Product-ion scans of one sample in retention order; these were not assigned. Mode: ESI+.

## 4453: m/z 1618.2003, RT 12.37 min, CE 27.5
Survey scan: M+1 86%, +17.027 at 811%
Ion m/z | INTENSITY
---: | ---:
146.982 | 242
184.074 | 1000
185.077 | 152
221.241 | 85
235.911 | 89
261.772 | 75
362.804 | 93
379.967 | 89
382.606 | 85
395.887 | 104
651.537 | 267
678.980 | 121
908.458 | 130
1086.457 | 117

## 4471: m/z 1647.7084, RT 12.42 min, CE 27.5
Ion m/z | INTENSITY
---: | ---:
146.982 | 335
184.073 | 25
198.089 | 69
341.306 | 90
491.254 | 43
629.552 | 97
630.555 | 73
651.535 | 1000
652.538 | 788
653.538 | 45
775.527 | 339
776.532 | 279
834.601 | 251
835.605 | 261

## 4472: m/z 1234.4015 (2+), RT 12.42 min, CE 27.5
Ion m/z | INTENSITY
---: | ---:
617.548 | 132
639.534 | 389
640.538 | 84
651.535 | 1000
652.536 | 369
763.525 | 235
764.537 | 61
775.528 | 483
776.527 | 78
822.598 | 257
823.602 | 103
834.598 | 638
835.604 | 154
1219.745 | 70

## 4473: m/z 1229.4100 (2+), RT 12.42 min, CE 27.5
Ion m/z | INTENSITY
---: | ---:
184.074 | 728
389.192 | 103
651.535 | 1000
652.545 | 281
675.535 | 118
775.529 | 426
776.538 | 157
810.597 | 122
812.619 | 161
834.597 | 556
835.601 | 186
925.948 | 106
1173.773 | 140
2095.639 | 148

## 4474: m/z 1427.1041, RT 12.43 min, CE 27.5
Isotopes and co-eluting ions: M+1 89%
Ion m/z | INTENSITY
---: | ---:
102.123 | 55
146.982 | 340
310.927 | 52
567.302 | 51
629.548 | 97
651.534 | 1000
685.433 | 68
775.528 | 328
834.591 | 189
1260.026 | 62

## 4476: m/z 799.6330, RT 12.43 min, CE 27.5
Ion m/z | INTENSITY
---: | ---:
86.097 | 39
91.953 | 50
104.107 | 11
125.000 | 14
184.074 | 1000
185.077 | 200
186.078 | 112

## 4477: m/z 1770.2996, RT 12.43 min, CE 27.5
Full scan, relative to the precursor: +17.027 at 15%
Ion m/z | INTENSITY
---: | ---:
139.869 | 25
181.577 | 29
184.074 | 1000
439.187 | 43
812.639 | 50

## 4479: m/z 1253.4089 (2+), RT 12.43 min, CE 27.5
Ion m/z | INTENSITY
---: | ---:
251.323 | 67
651.534 | 1000
652.539 | 281
677.556 | 463
678.558 | 105
775.531 | 353
776.530 | 165
801.543 | 196
834.597 | 494
835.609 | 192
860.624 | 211
861.621 | 117
1029.841 | 84
2467.182 | 102

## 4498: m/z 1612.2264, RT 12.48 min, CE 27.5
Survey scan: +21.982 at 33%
Ion m/z | INTENSITY
---: | ---:
125.000 | 25
184.074 | 1000
185.077 | 58
198.090 | 15
651.545 | 10
800.621 | 13
812.628 | 14
813.636 | 12

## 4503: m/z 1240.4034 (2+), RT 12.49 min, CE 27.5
Ion m/z | INTENSITY
---: | ---:
198.089 | 21
341.307 | 52
491.254 | 29
629.553 | 89
630.556 | 26
651.534 | 1000
652.538 | 257
652.649 | 13
775.527 | 467
776.532 | 138
834.601 | 494
834.766 | 13
835.604 | 172

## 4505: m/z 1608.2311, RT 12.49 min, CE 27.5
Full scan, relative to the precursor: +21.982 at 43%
Ion m/z | INTENSITY
---: | ---:
125.000 | 41
146.982 | 19
184.074 | 1000
184.098 | 18
185.077 | 40
307.473 | 17
322.259 | 17
509.866 | 19
651.535 | 53
652.547 | 26
747.370 | 20
795.935 | 21
1200.003 | 20
1228.765 | 22

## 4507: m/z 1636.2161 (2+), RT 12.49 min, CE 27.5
Ion m/z | INTENSITY
---: | ---:
506.366 | 266
528.349 | 486
639.540 | 238
640.542 | 271
651.535 | 1000
652.539 | 713
653.547 | 257
775.526 | 645
776.531 | 387
812.626 | 237
823.613 | 243
834.600 | 887
835.606 | 690
836.604 | 229

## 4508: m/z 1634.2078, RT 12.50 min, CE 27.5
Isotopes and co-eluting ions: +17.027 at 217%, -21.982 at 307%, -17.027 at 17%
Ion m/z | INTENSITY
---: | ---:
146.982 | 481
184.074 | 430
491.260 | 74
617.551 | 122
629.559 | 104
639.533 | 570
651.535 | 1000
652.539 | 155
763.533 | 314
775.525 | 444
776.537 | 95
822.604 | 180
834.605 | 303
845.589 | 88

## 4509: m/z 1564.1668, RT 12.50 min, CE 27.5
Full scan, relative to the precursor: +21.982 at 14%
Ion m/z | INTENSITY
---: | ---:
125.000 | 24
184.074 | 1000
184.098 | 16
207.997 | 13
256.697 | 15
289.001 | 13
316.150 | 16
461.649 | 18
494.842 | 16
549.486 | 18
666.159 | 17
721.677 | 17
812.626 | 36
1132.120 | 21

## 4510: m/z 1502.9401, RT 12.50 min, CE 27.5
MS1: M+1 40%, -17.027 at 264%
Ion m/z | INTENSITY
---: | ---:
126.055 | 268
138.055 | 151
144.066 | 141
186.076 | 381
187.080 | 161
204.087 | 1000
205.091 | 307
206.092 | 86
264.269 | 538
265.272 | 297
266.277 | 59
282.278 | 62
290.088 | 113
631.623 | 161

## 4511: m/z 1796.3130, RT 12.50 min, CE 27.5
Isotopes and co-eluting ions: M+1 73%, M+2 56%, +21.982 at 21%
Ion m/z | INTENSITY
---: | ---:
125.000 | 34
168.341 | 36
184.074 | 1000
233.489 | 31
272.501 | 49
380.894 | 41
395.728 | 50
481.319 | 44
633.069 | 48
651.542 | 63
812.619 | 53
884.620 | 50
1754.447 | 51

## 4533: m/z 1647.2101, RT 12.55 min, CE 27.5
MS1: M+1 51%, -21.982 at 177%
Ion m/z | INTENSITY
---: | ---:
146.982 | 283
198.089 | 58
341.306 | 75
342.309 | 14
469.271 | 17
491.252 | 30
629.553 | 102
630.557 | 60
651.534 | 1000
652.538 | 568
775.527 | 350
776.531 | 238
834.601 | 250
835.604 | 186

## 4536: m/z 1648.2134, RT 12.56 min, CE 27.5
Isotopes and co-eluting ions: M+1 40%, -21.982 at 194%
Ion m/z | INTENSITY
---: | ---:
146.982 | 406
184.074 | 75
341.305 | 87
629.555 | 71
630.556 | 93
651.535 | 967
652.538 | 1000
653.542 | 324
775.527 | 306
776.530 | 390
777.531 | 128
834.603 | 207
835.603 | 319
836.606 | 136

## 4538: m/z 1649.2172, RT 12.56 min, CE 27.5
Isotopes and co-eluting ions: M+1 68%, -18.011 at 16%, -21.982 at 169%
Ion m/z | INTENSITY
---: | ---:
146.982 | 432
184.074 | 341
198.089 | 108
630.559 | 114
651.534 | 583
652.538 | 1000
653.541 | 694
654.542 | 159
775.529 | 227
776.531 | 355
777.535 | 265
834.603 | 131
835.605 | 225
836.610 | 226

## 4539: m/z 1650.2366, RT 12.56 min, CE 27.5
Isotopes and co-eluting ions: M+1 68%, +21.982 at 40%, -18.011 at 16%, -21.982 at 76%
Ion m/z | INTENSITY
---: | ---:
146.982 | 101
184.074 | 1000
198.091 | 36
651.530 | 134
652.538 | 197
653.542 | 149
654.548 | 70
775.535 | 36
776.537 | 80
777.541 | 70
778.541 | 38
834.607 | 47
836.609 | 46
837.609 | 30

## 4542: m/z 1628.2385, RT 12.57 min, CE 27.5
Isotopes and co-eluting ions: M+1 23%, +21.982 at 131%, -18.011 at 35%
Ion m/z | INTENSITY
---: | ---:
125.000 | 37
146.982 | 28
184.074 | 1000
185.077 | 171
186.078 | 59
198.089 | 26
203.203 | 17
651.533 | 82
652.537 | 47
719.385 | 25
797.839 | 26
834.610 | 29
891.476 | 23
1264.088 | 26

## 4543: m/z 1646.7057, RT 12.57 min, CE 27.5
Ion m/z | INTENSITY
---: | ---:
146.982 | 185
198.090 | 35
341.306 | 55
491.254 | 34
629.553 | 89
651.534 | 1000
652.537 | 79
775.527 | 366
776.531 | 35
834.601 | 305
835.600 | 28

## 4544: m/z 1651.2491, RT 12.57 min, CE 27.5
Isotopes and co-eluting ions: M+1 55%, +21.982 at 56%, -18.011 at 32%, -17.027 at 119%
Ion m/z | INTENSITY
---: | ---:
146.982 | 55
184.074 | 1000
185.077 | 66
198.089 | 42
595.950 | 28
651.538 | 50
652.540 | 34
653.546 | 36
776.536 | 36
777.169 | 30
919.414 | 30
947.684 | 33
1292.657 | 32
1562.690 | 34

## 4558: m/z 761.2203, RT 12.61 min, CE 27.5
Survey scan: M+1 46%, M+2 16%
Ion m/z | INTENSITY
---: | ---:
86.097 | 42
91.058 | 60
167.056 | 66
184.074 | 1000
185.078 | 89
239.096 | 41
299.063 | 82
300.063 | 61
301.061 | 58
302.061 | 28
359.029 | 40
360.031 | 41
361.027 | 44
362.029 | 28

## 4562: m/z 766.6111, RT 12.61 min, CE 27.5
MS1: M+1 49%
Ion m/z | INTENSITY
---: | ---:
86.097 | 38
91.952 | 16
125.000 | 10
184.074 | 1000
185.077 | 20
186.079 | 26

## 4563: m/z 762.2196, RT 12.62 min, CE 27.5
Ion m/z | INTENSITY
---: | ---:
86.097 | 32
91.951 | 19
184.074 | 1000

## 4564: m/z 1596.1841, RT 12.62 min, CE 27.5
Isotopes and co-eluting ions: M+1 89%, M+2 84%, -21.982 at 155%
Ion m/z | INTENSITY
---: | ---:
146.982 | 744
184.074 | 274
579.540 | 200
601.519 | 386
624.570 | 167
625.574 | 154
629.554 | 132
651.535 | 1000
725.513 | 339
775.522 | 350
784.583 | 323
834.601 | 269
1268.734 | 89
1518.471 | 97

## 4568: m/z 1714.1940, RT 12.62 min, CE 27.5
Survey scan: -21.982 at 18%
Ion m/z | INTENSITY
---: | ---:
137.452 | 68
140.476 | 61
146.982 | 169
177.931 | 81
240.189 | 85
318.630 | 86
446.582 | 85
465.655 | 91
624.563 | 137
651.534 | 1000
775.528 | 376
834.604 | 297
1052.538 | 119
1052.758 | 150

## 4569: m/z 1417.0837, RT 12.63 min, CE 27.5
Ion m/z | INTENSITY
---: | ---:
146.982 | 478
530.299 | 119
651.535 | 1000
775.520 | 389
779.590 | 155
834.598 | 260
986.139 | 130
990.998 | 131

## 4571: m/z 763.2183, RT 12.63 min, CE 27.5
Ion m/z | INTENSITY
---: | ---:
86.097 | 36
125.000 | 12
184.074 | 1000
185.077 | 56

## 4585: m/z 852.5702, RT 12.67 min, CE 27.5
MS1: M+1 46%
Ion m/z | INTENSITY
---: | ---:
86.097 | 403
91.952 | 210
101.880 | 45
102.990 | 44
146.982 | 1000
162.957 | 97
184.074 | 633
322.891 | 49
428.374 | 53
579.538 | 235
601.516 | 498
609.020 | 59
725.514 | 354
784.586 | 251

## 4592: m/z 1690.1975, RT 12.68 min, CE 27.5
Ion m/z | INTENSITY
---: | ---:
146.982 | 673
310.063 | 249
427.468 | 244
578.514 | 259
627.540 | 612
651.540 | 1000
652.536 | 661
654.904 | 275
675.140 | 318
775.534 | 363
776.528 | 529
808.903 | 328
810.597 | 321
834.606 | 297

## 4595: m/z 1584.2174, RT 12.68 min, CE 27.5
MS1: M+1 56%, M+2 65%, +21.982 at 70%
Ion m/z | INTENSITY
---: | ---:
131.128 | 50
146.982 | 347
161.106 | 55
172.638 | 48
184.074 | 1000
196.433 | 53
226.234 | 61
240.833 | 60
246.013 | 62
338.529 | 74
467.147 | 70
601.524 | 102
627.534 | 161
628.543 | 90

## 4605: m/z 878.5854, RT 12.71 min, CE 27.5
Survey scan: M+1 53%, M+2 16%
Ion m/z | INTENSITY
---: | ---:
86.097 | 286
91.948 | 69
91.955 | 65
146.982 | 1000
184.075 | 21
188.009 | 23
265.254 | 20
401.159 | 21
467.252 | 38
605.552 | 275
616.561 | 20
627.535 | 724
751.528 | 378
810.600 | 278

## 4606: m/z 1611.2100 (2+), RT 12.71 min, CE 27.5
Ion m/z | INTENSITY
---: | ---:
605.550 | 170
627.535 | 701
628.541 | 242
651.534 | 337
652.539 | 143
653.553 | 115
751.527 | 656
752.530 | 221
775.526 | 121
810.601 | 1000
811.607 | 409
812.607 | 117
834.605 | 207
835.609 | 115

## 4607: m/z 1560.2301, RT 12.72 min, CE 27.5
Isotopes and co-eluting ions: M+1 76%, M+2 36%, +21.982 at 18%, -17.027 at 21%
Ion m/z | INTENSITY
---: | ---:
125.001 | 16
146.983 | 23
151.533 | 18
163.397 | 18
184.074 | 1000
198.090 | 40
200.114 | 23
240.488 | 25
490.626 | 34
499.168 | 29
532.964 | 31
708.920 | 31
758.525 | 33
1179.327 | 34

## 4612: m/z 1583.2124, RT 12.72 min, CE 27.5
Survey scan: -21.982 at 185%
Ion m/z | INTENSITY
---: | ---:
145.962 | 178
146.982 | 1000
159.076 | 197
161.023 | 204
176.562 | 211
184.074 | 945
187.663 | 195
221.550 | 246
525.952 | 367
735.540 | 318
736.538 | 305
752.533 | 330
859.992 | 282

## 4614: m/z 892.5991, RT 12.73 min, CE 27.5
Ion m/z | INTENSITY
---: | ---:
70.921 | 215
86.097 | 600
91.953 | 979
136.181 | 244
146.982 | 1000
147.825 | 275
156.157 | 303
174.001 | 248
184.074 | 517
233.080 | 290
627.526 | 514
751.521 | 415
810.592 | 360

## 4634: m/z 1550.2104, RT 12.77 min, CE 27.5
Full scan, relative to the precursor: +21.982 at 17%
Ion m/z | INTENSITY
---: | ---:
125.000 | 26
184.074 | 1000
185.077 | 55
198.090 | 15
762.603 | 20
763.610 | 11
788.618 | 14
789.616 | 15

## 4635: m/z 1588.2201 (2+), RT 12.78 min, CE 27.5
Ion m/z | INTENSITY
---: | ---:
504.347 | 199
506.361 | 88
605.553 | 200
606.552 | 109
627.534 | 652
628.537 | 288
751.526 | 588
752.533 | 270
788.620 | 485
789.623 | 174
810.601 | 1000
811.604 | 485
1193.916 | 83
1588.212 | 101

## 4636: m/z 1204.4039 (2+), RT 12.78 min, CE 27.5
Ion m/z | INTENSITY
---: | ---:
198.089 | 49
467.256 | 49
605.552 | 332
606.555 | 93
627.427 | 25
627.534 | 1000
628.539 | 256
629.539 | 17
751.387 | 22
751.527 | 733
752.529 | 235
802.640 | 19
810.601 | 880
811.605 | 312

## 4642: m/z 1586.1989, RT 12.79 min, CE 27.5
Ion m/z | INTENSITY
---: | ---:
146.982 | 321
184.074 | 1000
185.077 | 49
321.585 | 44
605.561 | 70
627.531 | 255
628.546 | 75
751.521 | 220
752.528 | 64
810.604 | 182
811.596 | 70
1233.239 | 55
1239.305 | 56
1271.585 | 59

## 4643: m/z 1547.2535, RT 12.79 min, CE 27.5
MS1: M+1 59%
Ion m/z | INTENSITY
---: | ---:
111.729 | 12
117.059 | 12
125.000 | 27
128.535 | 11
148.769 | 16
155.198 | 12
184.074 | 1000
185.077 | 24
297.324 | 17
373.184 | 22
441.977 | 22
819.326 | 26

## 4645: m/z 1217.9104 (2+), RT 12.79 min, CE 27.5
Ion m/z | INTENSITY
---: | ---:
284.953 | 136
605.553 | 374
627.532 | 912
628.546 | 215
653.550 | 397
751.529 | 551
752.521 | 251
777.540 | 354
810.598 | 1000
811.605 | 337
836.616 | 426
911.685 | 185
1168.197 | 193
1186.245 | 230

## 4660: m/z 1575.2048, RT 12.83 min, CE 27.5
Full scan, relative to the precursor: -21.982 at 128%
Ion m/z | INTENSITY
---: | ---:
125.000 | 28
146.982 | 10
184.074 | 1000
198.089 | 19
788.618 | 32

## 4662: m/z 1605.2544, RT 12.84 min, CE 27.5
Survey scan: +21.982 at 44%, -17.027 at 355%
Ion m/z | INTENSITY
---: | ---:
125.000 | 38
184.074 | 1000
185.078 | 136
186.078 | 43
198.090 | 55
504.348 | 56
505.351 | 39
506.360 | 41
507.363 | 21
788.623 | 12
790.639 | 15
1014.834 | 14
1068.764 | 18
1210.895 | 17

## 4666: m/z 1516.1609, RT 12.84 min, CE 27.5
Ion m/z | INTENSITY
---: | ---:
118.460 | 19
125.000 | 49
184.074 | 1000
185.078 | 25
249.408 | 20
613.470 | 29
778.380 | 26
1204.553 | 25

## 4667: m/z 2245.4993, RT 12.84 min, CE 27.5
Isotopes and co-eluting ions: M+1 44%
Ion m/z | INTENSITY
---: | ---:
184.074 | 1000
788.617 | 52
1474.942 | 44

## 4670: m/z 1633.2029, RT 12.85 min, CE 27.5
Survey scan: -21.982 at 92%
Ion m/z | INTENSITY
---: | ---:
146.982 | 675
176.027 | 190
184.073 | 474
236.498 | 186
456.225 | 233
605.551 | 653
627.537 | 1000
701.776 | 248
751.527 | 927
752.541 | 425
790.388 | 275
810.603 | 792
912.751 | 240
1132.418 | 284

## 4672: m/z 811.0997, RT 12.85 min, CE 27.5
Ion m/z | INTENSITY
---: | ---:
81.070 | 25
86.097 | 311
91.952 | 73
95.086 | 34
97.101 | 23
109.102 | 22
146.982 | 1000
184.074 | 385
265.254 | 23
467.255 | 32
605.551 | 163
627.534 | 328
628.540 | 41
751.528 | 65

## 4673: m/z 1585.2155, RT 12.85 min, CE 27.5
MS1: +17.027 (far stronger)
Ion m/z | INTENSITY
---: | ---:
135.280 | 40
146.982 | 71
184.074 | 1000
185.077 | 68
234.123 | 44
304.578 | 49
438.829 | 61
488.300 | 64
549.224 | 59
627.537 | 95
687.263 | 61
751.539 | 74
844.671 | 60
1114.467 | 73

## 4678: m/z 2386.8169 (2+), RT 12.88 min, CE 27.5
Ion m/z | INTENSITY
---: | ---:
467.255 | 16
605.552 | 120
606.554 | 27
627.534 | 473
628.538 | 92
751.527 | 487
752.530 | 115
802.634 | 49
810.600 | 1000
811.603 | 276
812.606 | 21
1598.214 | 115
1599.210 | 72
1600.202 | 16

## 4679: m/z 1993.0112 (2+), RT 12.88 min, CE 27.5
Ion m/z | INTENSITY
---: | ---:
467.255 | 21
605.552 | 170
606.556 | 42
627.534 | 559
628.537 | 163
751.527 | 552
752.530 | 156
753.532 | 20
802.636 | 35
810.601 | 1000
811.604 | 331
812.608 | 39
1598.211 | 74
1599.218 | 55

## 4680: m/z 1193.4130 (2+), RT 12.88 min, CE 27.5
Ion m/z | INTENSITY
---: | ---:
184.074 | 1000
185.078 | 30
204.088 | 45
504.347 | 31
605.552 | 96
627.535 | 239
628.533 | 78
648.633 | 62
751.523 | 163
752.532 | 54
788.619 | 131
810.599 | 329
811.605 | 77
2149.598 | 30

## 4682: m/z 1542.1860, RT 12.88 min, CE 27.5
Ion m/z | INTENSITY
---: | ---:
125.000 | 37
184.074 | 1000
184.098 | 16
185.077 | 45
243.766 | 13
506.776 | 18
506.856 | 15
506.945 | 11
759.038 | 12
788.614 | 26
789.618 | 21
870.997 | 15
890.291 | 14
1399.464 | 20

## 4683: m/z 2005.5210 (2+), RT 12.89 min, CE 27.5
Ion m/z | INTENSITY
---: | ---:
605.552 | 170
627.535 | 600
628.538 | 190
650.584 | 136
751.528 | 544
752.526 | 194
774.579 | 135
775.578 | 86
810.600 | 1000
811.603 | 376
812.613 | 62
833.656 | 89
834.625 | 69
836.612 | 112

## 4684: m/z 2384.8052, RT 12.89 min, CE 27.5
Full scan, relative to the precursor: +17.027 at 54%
Ion m/z | INTENSITY
---: | ---:
184.074 | 1000
198.089 | 287
504.346 | 218
505.350 | 95
506.361 | 228
605.557 | 195
627.536 | 385
751.524 | 222
788.622 | 128
808.109 | 96
810.605 | 374
811.608 | 101
826.569 | 138
1201.400 | 97

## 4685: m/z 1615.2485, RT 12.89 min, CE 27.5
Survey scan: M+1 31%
Ion m/z | INTENSITY
---: | ---:
145.449 | 19
162.737 | 19
162.956 | 33
184.074 | 1000
185.076 | 29
198.089 | 23
236.297 | 20
296.430 | 22
318.060 | 25
338.154 | 23
492.169 | 26
683.300 | 27
769.657 | 30
960.699 | 36

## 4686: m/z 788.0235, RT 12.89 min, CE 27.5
Ion m/z | INTENSITY
---: | ---:
86.097 | 38
125.000 | 12
184.074 | 1000

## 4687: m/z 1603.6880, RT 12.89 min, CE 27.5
Ion m/z | INTENSITY
---: | ---:
125.000 | 31
184.074 | 1000
185.077 | 72
198.090 | 23
504.349 | 13
788.611 | 14
789.617 | 13
814.627 | 15
815.647 | 12

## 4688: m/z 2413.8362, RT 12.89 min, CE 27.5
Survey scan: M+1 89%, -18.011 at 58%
Ion m/z | INTENSITY
---: | ---:
184.073 | 588
218.148 | 163
317.706 | 194
506.703 | 198
506.768 | 374
605.558 | 337
606.556 | 210
627.530 | 916
628.543 | 586
653.546 | 250
751.524 | 570
810.597 | 1000
811.610 | 531
1306.285 | 245

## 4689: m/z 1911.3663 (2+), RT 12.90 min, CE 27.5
Ion m/z | INTENSITY
---: | ---:
269.954 | 180
567.724 | 207
788.621 | 1000
805.692 | 244
810.598 | 331
1090.156 | 249
1193.367 | 266
1568.760 | 257

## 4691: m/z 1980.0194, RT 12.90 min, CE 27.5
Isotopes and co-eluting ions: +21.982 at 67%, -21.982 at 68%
Ion m/z | INTENSITY
---: | ---:
146.982 | 514
184.074 | 1000
198.090 | 192
605.553 | 213
627.535 | 725
628.540 | 215
688.524 | 112
751.531 | 324
752.532 | 193
810.596 | 532
811.603 | 199
1085.694 | 131
1292.702 | 119
1703.599 | 142

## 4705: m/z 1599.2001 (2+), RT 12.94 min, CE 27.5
Ion m/z | INTENSITY
---: | ---:
467.256 | 38
605.552 | 230
606.555 | 102
627.534 | 772
628.537 | 357
629.542 | 13
751.527 | 698
752.530 | 379
788.617 | 51
802.634 | 27
803.635 | 14
810.600 | 1000
811.603 | 578
812.610 | 22

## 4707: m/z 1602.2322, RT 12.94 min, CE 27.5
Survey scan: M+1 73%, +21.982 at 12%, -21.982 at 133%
Ion m/z | INTENSITY
---: | ---:
125.000 | 32
146.982 | 42
184.074 | 1000
185.078 | 58
198.090 | 24
627.532 | 16
628.534 | 26
629.538 | 21
751.528 | 13
752.534 | 14
788.615 | 22
811.605 | 13
812.615 | 14
814.633 | 16

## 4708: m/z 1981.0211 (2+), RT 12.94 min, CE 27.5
Ion m/z | INTENSITY
---: | ---:
605.552 | 117
627.534 | 479
628.538 | 138
751.528 | 477
752.530 | 159
788.619 | 434
789.622 | 114
802.636 | 56
810.601 | 1000
811.603 | 327
1576.242 | 87
1577.229 | 58
1598.217 | 99
1599.221 | 62

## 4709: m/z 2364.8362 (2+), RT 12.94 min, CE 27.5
Ion m/z | INTENSITY
---: | ---:
751.531 | 31
788.619 | 1000
789.620 | 260
802.638 | 86
810.599 | 65
811.603 | 45
1091.952 | 29
1121.064 | 30
1534.030 | 31
1576.230 | 308
1577.246 | 213
1810.770 | 34
1953.051 | 29
2194.217 | 31

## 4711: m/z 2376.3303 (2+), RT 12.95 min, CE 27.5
Ion m/z | INTENSITY
---: | ---:
605.552 | 102
627.534 | 354
628.537 | 141
751.526 | 427
752.526 | 125
788.617 | 430
789.627 | 162
810.601 | 1000
811.603 | 375
812.604 | 92
1576.229 | 107
1598.219 | 151
1599.226 | 149
1600.215 | 65

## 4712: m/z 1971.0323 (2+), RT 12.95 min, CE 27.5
Ion m/z | INTENSITY
---: | ---:
506.918 | 27
516.223 | 19
653.350 | 18
788.619 | 1000
789.622 | 311
790.625 | 36
802.633 | 54
810.596 | 33
880.937 | 19
1185.498 | 21
1576.227 | 225
1577.228 | 157
1578.229 | 43
2069.391 | 26

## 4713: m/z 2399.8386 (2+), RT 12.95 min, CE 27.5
Ion m/z | INTENSITY
---: | ---:
605.550 | 109
627.535 | 487
628.537 | 175
650.586 | 95
751.527 | 513
752.530 | 224
774.580 | 108
775.586 | 71
810.601 | 1000
811.603 | 459
812.608 | 120
833.653 | 107
834.652 | 74
1599.220 | 108

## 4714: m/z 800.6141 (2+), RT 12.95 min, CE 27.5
Ion m/z | INTENSITY
---: | ---:
125.000 | 18
184.074 | 1000
800.624 | 22

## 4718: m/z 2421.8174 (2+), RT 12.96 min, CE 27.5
Ion m/z | INTENSITY
---: | ---:
605.553 | 120
606.557 | 47
627.533 | 431
628.536 | 217
751.528 | 470
752.533 | 189
802.623 | 41
810.599 | 1000
811.605 | 484
812.611 | 68
1598.200 | 99
1599.213 | 97
1600.195 | 65
1799.899 | 38

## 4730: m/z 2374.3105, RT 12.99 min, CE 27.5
Ion m/z | INTENSITY
---: | ---:
184.074 | 1000
198.090 | 158
249.476 | 96
397.331 | 96
506.586 | 112
605.555 | 213
627.532 | 695
628.542 | 208
751.532 | 352
752.530 | 125
784.601 | 136
810.604 | 633
811.603 | 303
1176.708 | 132

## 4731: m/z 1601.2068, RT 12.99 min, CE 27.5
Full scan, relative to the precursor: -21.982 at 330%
Ion m/z | INTENSITY
---: | ---:
146.982 | 210
184.074 | 1000
185.078 | 80
605.553 | 44
606.556 | 56
627.535 | 116
628.538 | 167
629.541 | 98
751.528 | 54
752.530 | 83
753.536 | 62
810.602 | 55
811.603 | 95
812.611 | 68

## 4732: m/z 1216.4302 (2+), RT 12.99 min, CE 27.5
Ion m/z | INTENSITY
---: | ---:
605.555 | 229
627.535 | 855
628.533 | 203
650.588 | 1000
651.597 | 327
751.400 | 83
751.525 | 609
752.528 | 175
774.577 | 752
775.589 | 261
810.600 | 776
811.602 | 264
833.653 | 307
834.650 | 116

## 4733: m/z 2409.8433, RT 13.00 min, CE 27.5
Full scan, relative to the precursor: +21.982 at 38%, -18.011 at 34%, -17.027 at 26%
Ion m/z | INTENSITY
---: | ---:
184.074 | 191
198.089 | 192
605.555 | 312
627.533 | 875
628.536 | 282
650.588 | 425
751.524 | 698
752.534 | 149
774.581 | 377
810.599 | 1000
811.604 | 348
833.652 | 155
1154.492 | 117
2399.898 | 149

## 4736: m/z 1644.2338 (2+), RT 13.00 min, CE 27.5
Ion m/z | INTENSITY
---: | ---:
506.866 | 127
605.550 | 158
627.538 | 527
628.537 | 136
650.590 | 439
751.528 | 630
752.524 | 141
774.579 | 330
810.599 | 1000
811.606 | 283
833.659 | 214
947.917 | 112
1166.446 | 104
1996.276 | 116

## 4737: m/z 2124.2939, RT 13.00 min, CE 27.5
Ion m/z | INTENSITY
---: | ---:
436.748 | 45
474.735 | 46
605.554 | 100
611.860 | 54
627.536 | 346
628.546 | 82
751.526 | 365
752.533 | 129
810.602 | 1000
811.607 | 302
812.610 | 93
1598.223 | 112
1599.215 | 100
1612.060 | 50

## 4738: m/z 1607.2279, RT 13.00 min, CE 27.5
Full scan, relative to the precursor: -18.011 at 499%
Ion m/z | INTENSITY
---: | ---:
146.982 | 573
184.074 | 750
347.580 | 123
605.556 | 436
606.562 | 147
627.534 | 1000
628.540 | 277
650.589 | 200
751.530 | 448
752.528 | 371
774.575 | 188
810.605 | 540
811.612 | 293
1476.309 | 166

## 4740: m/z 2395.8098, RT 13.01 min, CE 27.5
Ion m/z | INTENSITY
---: | ---:
184.074 | 505
198.090 | 158
605.557 | 370
627.534 | 720
628.542 | 454
650.594 | 242
751.526 | 688
752.537 | 338
810.597 | 1000
811.609 | 459
812.610 | 252
1163.691 | 145
1826.860 | 180
2019.459 | 144

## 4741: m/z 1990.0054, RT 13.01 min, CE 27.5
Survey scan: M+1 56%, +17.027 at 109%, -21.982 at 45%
Ion m/z | INTENSITY
---: | ---:
146.982 | 217
184.074 | 1000
198.091 | 313
504.350 | 312
506.362 | 296
605.557 | 510
627.541 | 481
729.966 | 206
751.531 | 495
807.595 | 305
808.079 | 227
810.603 | 689
1141.766 | 250
1734.479 | 249

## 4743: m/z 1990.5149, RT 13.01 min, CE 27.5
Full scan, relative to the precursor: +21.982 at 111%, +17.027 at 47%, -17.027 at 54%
Ion m/z | INTENSITY
---: | ---:
146.982 | 466
184.074 | 1000
198.090 | 350
504.349 | 390
506.361 | 211
605.558 | 213
627.539 | 450
628.543 | 253
751.524 | 243
752.529 | 239
810.609 | 388
931.280 | 199
1000.191 | 186
1134.351 | 191

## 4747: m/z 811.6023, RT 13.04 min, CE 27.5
Ion m/z | INTENSITY
---: | ---:
86.097 | 88
125.000 | 14
146.982 | 166
184.074 | 1000
606.555 | 34
628.538 | 60
752.530 | 17

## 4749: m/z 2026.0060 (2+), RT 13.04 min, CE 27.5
Ion m/z | INTENSITY
---: | ---:
605.554 | 135
606.555 | 46
627.534 | 523
628.538 | 119
751.528 | 544
752.529 | 167
802.640 | 42
810.601 | 1000
811.606 | 346
812.605 | 31
1598.218 | 91
1599.207 | 70
1600.238 | 22
4007.321 | 18

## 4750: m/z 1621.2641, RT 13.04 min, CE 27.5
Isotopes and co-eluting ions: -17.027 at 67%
Ion m/z | INTENSITY
---: | ---:
146.982 | 331
184.074 | 56
198.090 | 77
330.395 | 38
404.759 | 38
605.556 | 173
627.535 | 469
650.588 | 1000
664.631 | 41
751.526 | 310
774.579 | 717
810.602 | 300
811.600 | 56
833.652 | 218

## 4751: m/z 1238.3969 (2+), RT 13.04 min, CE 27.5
Ion m/z | INTENSITY
---: | ---:
198.089 | 27
467.254 | 20
504.347 | 18
605.552 | 225
606.556 | 48
627.534 | 798
628.537 | 200
751.528 | 601
752.532 | 202
802.634 | 24
810.601 | 1000
811.603 | 329
812.608 | 25
1295.738 | 18

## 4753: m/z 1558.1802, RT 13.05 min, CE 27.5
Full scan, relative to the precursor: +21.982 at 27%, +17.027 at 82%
Ion m/z | INTENSITY
---: | ---:
124.999 | 28
128.644 | 24
145.009 | 26
150.858 | 27
171.258 | 27
184.074 | 1000
359.204 | 37
498.663 | 42
518.265 | 41
543.167 | 44
709.118 | 42
788.617 | 48
1315.651 | 48
1389.330 | 53

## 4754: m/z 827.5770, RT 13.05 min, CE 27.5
Ion m/z | INTENSITY
---: | ---:
86.097 | 60
87.100 | 12
91.952 | 58
125.000 | 11
162.956 | 61
184.074 | 1000
185.078 | 123
768.504 | 12

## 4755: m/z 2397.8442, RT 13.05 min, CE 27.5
Ion m/z | INTENSITY
---: | ---:
184.073 | 188
198.090 | 302
225.076 | 150
278.185 | 164
605.553 | 337
627.533 | 833
650.584 | 309
652.052 | 228
751.534 | 809
774.586 | 303
796.087 | 225
810.605 | 1000
811.608 | 403
1908.788 | 299

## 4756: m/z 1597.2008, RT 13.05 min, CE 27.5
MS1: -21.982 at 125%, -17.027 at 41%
Ion m/z | INTENSITY
---: | ---:
146.982 | 546
184.074 | 304
198.090 | 168
428.665 | 130
605.558 | 253
627.535 | 1000
628.544 | 143
645.670 | 129
751.526 | 578
810.605 | 487
928.309 | 154
1156.318 | 159
1183.461 | 163
1255.597 | 141

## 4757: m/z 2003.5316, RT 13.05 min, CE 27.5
Ion m/z | INTENSITY
---: | ---:
146.982 | 561
506.735 | 205
605.558 | 203
627.535 | 1000
628.539 | 341
635.297 | 159
650.591 | 381
751.529 | 654
774.582 | 313
810.600 | 848
811.610 | 307
833.655 | 215
1602.073 | 173
1923.696 | 172

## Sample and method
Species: Mus musculus
Acquired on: Thermo Q Exactive Orbitrap
Study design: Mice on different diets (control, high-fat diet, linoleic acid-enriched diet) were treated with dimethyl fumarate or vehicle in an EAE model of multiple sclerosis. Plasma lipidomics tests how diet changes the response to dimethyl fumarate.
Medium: linoleic acid-enriched diet
Treatment: vehicle
Material: blood plasma
Sample: diet: LA; sample source: Plasma
Dataset: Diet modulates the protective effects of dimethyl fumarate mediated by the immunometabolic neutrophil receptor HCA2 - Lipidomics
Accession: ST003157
